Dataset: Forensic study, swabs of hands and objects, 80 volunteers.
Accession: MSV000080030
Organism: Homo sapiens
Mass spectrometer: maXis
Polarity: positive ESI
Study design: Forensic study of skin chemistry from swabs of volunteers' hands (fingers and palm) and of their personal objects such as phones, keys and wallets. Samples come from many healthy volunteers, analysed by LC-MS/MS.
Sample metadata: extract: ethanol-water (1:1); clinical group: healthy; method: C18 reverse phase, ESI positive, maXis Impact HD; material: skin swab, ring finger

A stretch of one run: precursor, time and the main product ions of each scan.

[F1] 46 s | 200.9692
186.0913,"60"
182.0780,"54"
178.9691,"44"
177.9762,"100"
176.9694,"70"
176.0795,"47"
166.0678,"68"
158.9599,"64"
155.9740,"43"
128.9534,"96"
117.9523,"44"
115.9839,"54"
101.9563,"63"
101.0551,"42"

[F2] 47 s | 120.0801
120.0788,"100"
118.0774,"6"
103.0586,"12"
102.9663,"11"
79.9468,"11"

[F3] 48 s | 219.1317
219.1299,"100"
213.9437,"66"
209.0638,"50"
198.1246,"61"
197.0879,"61"
194.9451,"55"
183.1093,"55"
176.9720,"50"
167.0990,"55"
157.0058,"47"
147.9902,"52"
144.0031,"55"
132.1032,"61"
95.0850,"65"

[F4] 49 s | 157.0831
157.0831,"100"
141.0967,"22"
139.9904,"21"
139.0723,"18"
139.0278,"9"
138.0100,"16"
114.0896,"18"
112.0814,"28"
111.0798,"25"
100.9211,"13"
97.9951,"21"
97.0606,"17"
86.0710,"22"
81.0687,"16"

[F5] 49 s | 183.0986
183.0988,"100"
177.9757,"22"
161.9714,"23"
159.9698,"99"
159.8733,"24"
149.0537,"21"
143.9601,"26"
141.9763,"27"
141.9577,"38"
131.9737,"43"
123.0825,"20"
99.0092,"21"
97.9872,"22"
97.9672,"50"

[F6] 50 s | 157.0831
157.0826,"100"
155.0393,"16"
141.0934,"17"
139.0817,"13"
138.9856,"13"
133.0646,"10"
133.0302,"20"
125.0064,"17"
121.0947,"13"
116.0043,"17"
112.0848,"30"
97.0665,"15"

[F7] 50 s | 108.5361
103.9956,"61"
97.0264,"100"
96.0099,"74"
87.0011,"76"

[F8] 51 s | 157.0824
157.0818,"100"
140.9587,"16"
139.0770,"20"
126.0331,"22"
124.9730,"15"
112.0853,"32"
110.0680,"16"
107.0216,"24"
106.9887,"24"
99.0408,"39"
97.0214,"23"
93.0356,"21"
92.0164,"20"
86.0986,"20"

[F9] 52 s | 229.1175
213.1013,"69"
204.9680,"66"
193.1338,"66"
186.9489,"67"
182.0563,"64"
179.0715,"86"
179.0418,"67"
178.9556,"100"
169.0886,"79"
147.0847,"64"
145.9297,"69"
141.9588,"62"
118.0860,"85"
97.9675,"76"

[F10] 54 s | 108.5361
107.0278,"30"
99.5281,"57"
98.5099,"100"
97.5128,"55"
87.0080,"58"

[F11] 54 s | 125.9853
124.0482,"72"
113.0199,"75"
107.0875,"68"
102.9664,"21"
102.0205,"100"
97.9893,"96"
84.9579,"78"
79.0182,"59"

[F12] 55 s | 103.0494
103.0482,"40"
100.9132,"32"
91.0267,"70"
88.0243,"100"
84.9552,"96"
79.0182,"46"

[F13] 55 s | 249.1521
232.9301,"29"
230.1413,"31"
219.9696,"39"
213.1131,"30"
207.1368,"39"
207.0596,"30"
203.0488,"30"
186.0234,"36"
169.1121,"33"
164.0628,"36"
137.0566,"42"
136.0684,"100"
114.0897,"47"
100.1120,"35"

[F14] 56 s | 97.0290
97.0582,"100"

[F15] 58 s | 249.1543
249.1544,"39"
245.0090,"27"
239.1050,"44"
228.0290,"45"
223.0435,"30"
207.0795,"27"
206.9537,"18"
202.1517,"40"
186.1481,"46"
157.0606,"42"
152.9745,"30"
136.0748,"100"
115.0919,"30"
111.0798,"25"

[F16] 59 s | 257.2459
257.2451,"100"
247.0139,"22"
245.1211,"26"
239.0866,"25"
216.0517,"22"
207.0624,"28"
203.1054,"23"
200.2006,"22"
189.0286,"30"
181.1189,"31"
181.0707,"24"
163.0789,"23"
151.8260,"31"
112.0709,"23"

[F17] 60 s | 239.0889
239.0925,"100"
227.0543,"37"
223.2037,"31"
223.1769,"27"
214.9916,"23"
198.0406,"22"
193.1172,"28"
193.0509,"18"
191.0234,"33"
163.0965,"33"
141.1570,"17"
141.0649,"31"
109.1004,"32"
95.0830,"33"

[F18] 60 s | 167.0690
165.0138,"91"
158.0711,"74"
149.0949,"73"
147.0678,"63"
146.9786,"67"
144.9971,"78"
144.9647,"100"
143.9951,"90"
138.9011,"56"
125.9852,"67"
120.0821,"58"
109.0298,"96"
84.9581,"76"
80.0552,"74"

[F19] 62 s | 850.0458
850.0499,"66"
808.2084,"27"
808.0054,"100"
807.9934,"79"
739.3696,"31"
630.8584,"28"
564.0448,"26"
545.0305,"27"
544.9609,"31"
523.9506,"27"
432.9337,"29"
431.9498,"31"
254.9657,"27"
127.8922,"32"

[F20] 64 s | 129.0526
129.0535,"42"
118.0450,"57"
116.0407,"48"
111.9656,"41"
107.0833,"44"
105.0361,"100"
102.0064,"32"
101.0574,"57"
83.0483,"44"

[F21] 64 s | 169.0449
165.0496,"52"
153.8386,"39"
153.0900,"58"
151.1262,"17"
151.0932,"100"
151.0724,"69"
149.9360,"77"
144.9564,"97"
139.1074,"97"
123.0824,"95"
114.0429,"94"
87.0400,"77"

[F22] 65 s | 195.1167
170.9549,"36"
154.0803,"32"
152.0611,"57"
150.0188,"28"
147.9515,"40"
141.0154,"30"
137.0728,"43"
136.0766,"100"
135.0393,"35"
117.0988,"28"
113.9410,"28"
100.0801,"43"
89.0639,"30"
84.9625,"51"

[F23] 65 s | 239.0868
239.0876,"100"
233.1028,"31"
223.1027,"42"
221.1473,"31"
209.0751,"46"
188.0567,"28"
173.1896,"29"
171.1238,"50"
163.0914,"35"
162.0193,"26"
141.0932,"37"
125.0863,"34"

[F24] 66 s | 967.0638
924.9990,"31"
923.0308,"46"
922.9884,"38"
922.0060,"100"
879.0136,"24"
856.0156,"24"
811.2228,"24"
789.9733,"23"
662.2247,"31"
508.9791,"31"
484.9706,"23"
468.9297,"24"
453.9418,"27"
362.2271,"25"

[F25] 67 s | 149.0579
149.0611,"72"
132.0058,"67"
126.0175,"96"
114.0472,"100"
105.0291,"67"

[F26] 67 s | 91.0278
88.1004,"20"
88.0241,"100"
79.0127,"99"

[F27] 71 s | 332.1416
314.1773,"33"
299.1228,"37"
285.0718,"38"
255.0612,"26"
237.0589,"40"
209.0669,"37"
207.0283,"45"
193.9084,"33"
183.1176,"32"
170.0390,"38"
158.1064,"26"
151.0897,"42"
149.0583,"100"
93.0664,"43"

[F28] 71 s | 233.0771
233.0793,"75"
217.1368,"29"
217.1048,"100"
214.1592,"41"
197.1104,"29"
193.0098,"28"
188.0353,"30"
173.9704,"33"
173.0774,"30"
162.9699,"38"
155.0642,"34"
154.0929,"33"
127.1045,"34"
99.1161,"37"

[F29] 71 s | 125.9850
124.0505,"95"
115.0472,"64"
84.9641,"82"
83.0478,"58"
81.0724,"100"

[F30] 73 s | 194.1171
187.0797,"82"
182.0673,"85"
179.1021,"100"
174.9734,"85"
171.9703,"78"
166.0012,"81"
139.9835,"70"
137.0753,"95"
136.0766,"78"
134.1032,"67"
111.1176,"71"
103.0451,"60"
98.9855,"63"
82.0292,"78"

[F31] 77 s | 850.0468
850.0388,"31"
808.9901,"61"
807.9958,"100"
789.6330,"33"
706.2786,"43"
693.9862,"32"
675.9838,"49"
613.2234,"30"
536.3589,"46"
457.7109,"31"
437.2044,"43"
372.2997,"31"
245.9371,"48"
236.9581,"33"

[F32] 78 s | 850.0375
808.1981,"35"
807.9830,"100"
696.4662,"33"
689.6003,"41"
672.5172,"35"
591.1127,"38"
551.9307,"50"
544.8919,"34"
543.9828,"33"
539.4901,"39"
431.9474,"33"
351.2086,"37"
328.9737,"39"
245.9436,"40"

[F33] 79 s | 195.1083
195.1092,"31"
193.0623,"27"
167.0632,"34"
154.0904,"31"
152.0638,"27"
151.1019,"34"
151.0384,"29"
136.0720,"100"
135.0464,"29"
122.0658,"48"
115.0963,"34"
97.1038,"22"
97.0647,"29"
89.0603,"26"

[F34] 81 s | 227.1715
205.0109,"49"
203.0517,"36"
195.1144,"41"
191.1446,"47"
183.1216,"43"
181.1083,"50"
171.1527,"46"
169.9740,"42"
167.0683,"38"
139.1146,"40"
129.9667,"39"
127.1090,"35"
127.0709,"34"
114.0908,"100"

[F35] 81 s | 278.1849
241.9848,"68"
239.0990,"46"
233.1322,"49"
227.1115,"51"
191.1061,"58"
189.1080,"48"
163.1450,"48"
144.0652,"45"
141.0982,"88"
136.0717,"60"
126.0533,"67"
121.8967,"100"
116.0665,"75"
113.0263,"58"

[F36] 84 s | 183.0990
183.0991,"69"
177.9801,"16"
167.1070,"12"
165.0882,"14"
165.0576,"17"
159.9697,"100"
158.9725,"15"
156.1417,"18"
142.9594,"12"
141.9587,"51"
125.9853,"19"
124.0683,"16"
105.0384,"14"
97.9685,"43"

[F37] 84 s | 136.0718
136.0724,"100"
125.0622,"18"
119.1059,"13"
118.9476,"25"
117.0861,"11"
95.0754,"23"
75.0546,"19"

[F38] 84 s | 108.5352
105.0139,"66"
90.9481,"58"
87.0067,"100"
86.0047,"89"

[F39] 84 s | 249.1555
235.1687,"4"
230.2139,"34"
226.9560,"38"
217.0402,"38"
209.0699,"19"
186.1348,"25"
176.9300,"31"
167.9896,"35"
154.0831,"28"
137.0731,"38"
136.0996,"25"
136.0712,"100"
114.0962,"14"
89.0603,"38"

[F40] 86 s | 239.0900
239.0888,"100"
237.1142,"29"
234.0635,"40"
205.1133,"23"
205.0791,"21"
205.0051,"38"
196.9038,"30"
193.0096,"27"
182.9749,"18"
149.0683,"20"
141.1264,"29"
141.0863,"29"
137.1357,"23"
127.0775,"30"

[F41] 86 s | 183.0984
183.0995,"96"
178.9769,"17"
177.9745,"32"
174.9705,"21"
173.1033,"23"
165.0918,"46"
159.9673,"100"
143.9649,"32"
141.9560,"72"
125.0575,"20"
124.0769,"18"
113.9708,"17"
97.9716,"66"
95.0500,"17"

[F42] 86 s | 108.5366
98.5121,"100"
98.0148,"26"
97.5135,"31"
89.5063,"29"
87.0011,"25"

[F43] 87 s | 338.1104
338.1136,"100"
336.1802,"78"
320.1207,"47"
319.2939,"62"
319.1328,"62"
308.8649,"50"
278.9890,"47"
277.0996,"48"
259.1216,"63"
255.1212,"65"
250.9472,"51"
224.0837,"50"
191.1856,"61"
107.0812,"58"

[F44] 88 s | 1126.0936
922.0673,"25"
922.0063,"57"
714.4652,"22"
662.5329,"25"
563.8094,"22"
532.5176,"28"
458.9542,"26"
218.0017,"25"
206.1021,"23"
205.0949,"93"
202.0954,"26"
188.0702,"100"
146.0596,"30"
103.0451,"23"

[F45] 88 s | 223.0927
223.0908,"100"
194.0358,"19"
167.0838,"42"
166.0806,"46"
160.9864,"36"
150.1066,"30"
149.0296,"42"
141.9519,"51"
111.1260,"60"
109.0736,"16"

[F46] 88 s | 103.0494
103.0495,"70"
100.0365,"38"
97.0294,"81"
88.0224,"100"

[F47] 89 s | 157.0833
139.0756,"86"
114.0515,"100"
111.0822,"69"
106.9950,"60"
97.0617,"76"

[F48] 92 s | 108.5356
105.5237,"32"
98.8115,"6"
98.5120,"100"
98.0124,"39"
97.5117,"23"

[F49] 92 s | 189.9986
185.1703,"5"
173.0837,"58"
170.0732,"47"
168.0332,"7"
167.9764,"100"
166.9758,"55"
148.9737,"39"
147.0631,"47"
146.0620,"16"
134.0617,"54"
125.9841,"54"

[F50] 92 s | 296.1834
257.2404,"37"
256.0462,"34"
243.0187,"35"
232.0208,"48"
221.0559,"37"
219.0507,"36"
184.1061,"33"
183.1390,"41"
183.0995,"100"
183.0637,"38"
175.0890,"38"
121.0882,"62"
113.0981,"37"
89.0602,"35"

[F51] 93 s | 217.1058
210.1201,"71"
207.9960,"72"
204.1351,"87"
198.0660,"100"
183.0933,"70"
177.9838,"96"
167.0811,"64"
162.0018,"99"
155.1012,"74"
155.0663,"87"
144.0795,"65"
143.1052,"78"
105.0341,"70"
79.1048,"100"

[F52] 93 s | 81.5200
79.0192,"100"

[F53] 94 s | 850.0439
809.9842,"29"
807.9951,"100"
675.8458,"35"
543.9684,"30"
519.9587,"29"
470.4122,"33"
414.9500,"31"
392.0635,"32"
377.0481,"31"
339.9340,"35"
334.0297,"29"
317.9550,"30"
286.1130,"33"
272.9295,"34"

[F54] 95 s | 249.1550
249.1562,"51"
237.1510,"15"
232.0571,"14"
225.0639,"12"
221.0647,"11"
208.0160,"13"
190.1646,"11"
177.1004,"12"
167.1042,"12"
154.0739,"19"
137.0746,"14"
136.0718,"100"
109.0963,"13"
83.0875,"19"

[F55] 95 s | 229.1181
216.1418,"62"
204.9624,"60"
196.0623,"53"
186.9490,"100"
183.1053,"66"
183.0179,"53"
169.1585,"64"
157.9838,"53"
149.0586,"49"
147.0775,"66"
116.0663,"56"
115.0919,"61"
97.9895,"47"
95.0869,"49"

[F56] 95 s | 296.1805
292.0684,"42"
275.2464,"39"
273.0773,"47"
257.2626,"40"
235.9799,"37"
235.0556,"65"
221.0352,"38"
185.1135,"42"
184.1014,"93"
183.0984,"100"
171.1110,"41"
155.1012,"38"
150.9894,"37"
103.0773,"41"

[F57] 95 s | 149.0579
149.0562,"72"
141.0249,"30"
139.9834,"53"
133.9857,"35"
132.0073,"40"
126.0242,"57"
123.0252,"44"
105.0382,"100"
88.0146,"90"
87.0456,"54"

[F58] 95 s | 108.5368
99.5162,"51"
98.5098,"100"
95.0094,"35"

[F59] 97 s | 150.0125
150.0149,"86"
142.0513,"60"
130.9679,"100"
126.9946,"40"
126.0755,"67"
113.9771,"40"
107.0874,"40"
88.0127,"59"

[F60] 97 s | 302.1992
275.0452,"56"
263.0725,"56"
245.1055,"38"
245.0713,"100"
243.0372,"51"
220.0197,"54"
189.0860,"46"
185.1621,"55"
156.0732,"38"
145.0259,"55"
137.0682,"52"
125.0998,"64"
102.0868,"45"
77.0602,"72"
